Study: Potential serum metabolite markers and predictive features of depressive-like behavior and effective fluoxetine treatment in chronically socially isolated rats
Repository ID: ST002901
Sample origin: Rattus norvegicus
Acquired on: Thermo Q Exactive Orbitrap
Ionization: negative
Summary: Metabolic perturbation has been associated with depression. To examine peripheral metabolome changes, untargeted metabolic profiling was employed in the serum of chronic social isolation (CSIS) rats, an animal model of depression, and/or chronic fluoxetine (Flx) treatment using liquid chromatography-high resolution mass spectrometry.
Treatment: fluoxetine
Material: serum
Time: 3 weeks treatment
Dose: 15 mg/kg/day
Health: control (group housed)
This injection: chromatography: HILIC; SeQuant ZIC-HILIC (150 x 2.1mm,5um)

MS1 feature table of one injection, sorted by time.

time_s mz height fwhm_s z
509 816.5392 9.8e4 13 1
509 524.3000 7.3e4 23 1
509 213.1251 5.6e4 13 -
509 762.5666 3.2e4 13 -
512 858.5509 3.0e5 16 1
512 248.1141 2.7e5 13 -
512 144.1040 2.2e5 13 -
512 764.5820 1.8e5 13 1
512 188.0936 1.7e5 13 -
512 299.0982 1.3e5 26 -
512 886.5826 1.1e5 16 1
512 884.5668 6.4e4 13 -
512 204.1245 4.2e4 17 -
512 172.0987 1.7e4 56 -
516 329.0925 5.1e5 10 -
516 285.0826 4.6e5 13 1
516 245.0434 3.9e5 10 -
516 144.0465 1.9e5 13 -
516 131.0362 1.8e5 33 -
516 874.5456 1.7e5 16 1
516 239.0775 1.7e5 13 -
516 335.0731 1.6e5 10 -
516 272.0624 1.6e5 13 -
516 157.0992 1.5e5 10 -
516 220.0831 1.5e5 13 -
516 247.0404 1.3e5 16 -
516 163.0623 9.5e4 26 -
516 329.1085 8.5e4 23 -
516 133.0518 8.4e4 63 -
516 144.0314 8.3e4 16 -
516 308.9963 8.2e4 23 -
516 140.0111 8.0e4 10 -
516 145.0518 7.9e4 100 -
516 834.5500 7.7e4 13 1
516 560.2626 6.8e4 13 -
516 160.8979 5.6e4 33 -
516 182.9974 5.4e4 23 -
516 267.0721 5.0e4 33 -
516 140.0841 4.9e4 20 -
516 131.0474 4.6e4 40 -
516 262.1295 4.2e4 23 -
516 162.0500 4.2e4 40 -
516 114.0284 3.9e4 13 -
516 172.0261 3.8e4 23 -
516 191.0570 3.4e4 59 -
516 125.0256 3.2e4 36 -
516 325.1844 3.1e4 30 -
516 292.1400 3.0e4 40 -
516 171.0673 2.8e4 40 -
516 99.0461 2.4e4 43 -
516 193.0360 2.1e4 20 -
516 232.0465 1.7e4 30 -
519 126.9372 4.9e5 43 -
519 315.0724 3.1e5 13 -
519 135.0311 2.4e5 13 -
519 116.9299 2.0e5 20 -
519 118.9054 1.9e5 40 -
519 457.2357 7.9e4 23 -
519 130.9312 6.1e4 26 -
519 187.9426 5.7e4 33 -
519 116.0365 4.9e4 16 -
519 90.0195 4.5e4 129 -
519 198.9924 4.5e4 10 -
519 135.9721 4.0e4 13 -
519 433.2357 3.9e4 23 -
519 166.0152 2.8e4 36 -
519 173.0461 2.6e4 26 -
519 69.0092 1.7e4 23 -
519 102.9579 1.5e4 43 -
522 75.0089 2.9e5 40 -
522 86.0001 2.7e5 20 -
522 116.9084 1.8e5 40 -
522 117.0206 1.4e5 26 -
522 263.0633 1.1e5 13 -
522 66.0097 1.0e5 20 -
522 120.9025 8.4e4 23 -
522 92.9755 5.6e4 86 -
522 162.8950 5.5e4 33 -
522 89.0348 3.7e4 13 -
522 100.0049 3.0e4 26 -
522 165.0200 2.9e4 33 -
522 89.0075 2.2e4 50 -
522 175.0621 2.0e4 30 -
522 89.0122 1.5e4 50 -
522 99.9267 1.5e4 20 -
522 203.9373 1.3e4 30 -
525 231.9319 3.1e5 26 -
525 129.0570 2.7e5 36 -
525 190.9293 1.6e5 26 -
525 227.0809 1.5e5 10 -
525 774.8403 1.4e5 13 2
525 306.9993 1.1e5 26 -
525 293.0489 1.0e5 20 -
525 340.9602 7.7e4 20 -
525 137.0255 7.2e4 69 -
525 315.0931 6.1e4 30 -
525 344.9544 4.3e4 16 -
525 890.5405 3.5e4 20 -
525 103.0047 3.4e4 40 -
525 173.0826 2.6e4 30 -
